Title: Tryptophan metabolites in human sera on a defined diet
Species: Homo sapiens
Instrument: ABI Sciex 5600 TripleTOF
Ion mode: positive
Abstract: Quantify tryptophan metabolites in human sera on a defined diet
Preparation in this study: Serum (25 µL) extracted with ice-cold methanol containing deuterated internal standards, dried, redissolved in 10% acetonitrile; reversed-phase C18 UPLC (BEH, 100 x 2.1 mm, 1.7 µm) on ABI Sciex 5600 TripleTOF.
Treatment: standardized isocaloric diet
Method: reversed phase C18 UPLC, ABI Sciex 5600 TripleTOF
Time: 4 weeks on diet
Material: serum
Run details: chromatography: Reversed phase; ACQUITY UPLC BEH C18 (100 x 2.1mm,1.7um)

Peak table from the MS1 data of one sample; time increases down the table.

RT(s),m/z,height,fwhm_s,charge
129,192.052,3.6e2,25,-
129,217.126,3.4e2,14,-
129,61.043,3.4e2,25,-
129,127.050,3.1e2,60,-
129,169.211,2.9e2,11,-
129,203.073,2.9e2,12,-
129,157.981,2.9e2,11,-
129,126.978,2.8e2,11,-
129,99.975,2.7e2,14,-
129,373.140,2.5e2,21,-
129,127.157,2.4e2,11,-
129,190.952,2.3e2,11,-
129,167.933,2.2e2,11,-
129,141.175,2.2e2,12,-
129,84.966,2.2e2,30,-
129,122.106,2.1e2,14,-
129,113.142,1.9e2,18,-
129,270.308,1.9e2,16,-
129,139.053,1.9e2,11,-
129,109.111,1.9e2,12,-
129,155.194,1.8e2,11,-
129,139.123,1.5e2,14,-
129,384.342,1.5e2,11,-
129,85.106,1.5e2,18,-
129,90.953,1.5e2,14,-
129,172.114,1.4e2,25,-
129,100.118,1.2e2,16,-
129,125.997,1.2e2,18,-
129,108.052,1.1e2,23,-
129,223.086,1.1e2,64,-
129,141.083,1.1e2,28,-
129,147.041,1.0e2,9,-
129,200.093,1.0e2,18,-
129,166.066,1.0e2,16,-
129,109.037,9.5e1,30,-
129,253.206,9.3e1,30,-
129,140.001,9.2e1,21,-
129,101.949,8.5e1,18,-
129,135.056,8.3e1,37,-
129,211.161,7.5e1,18,-
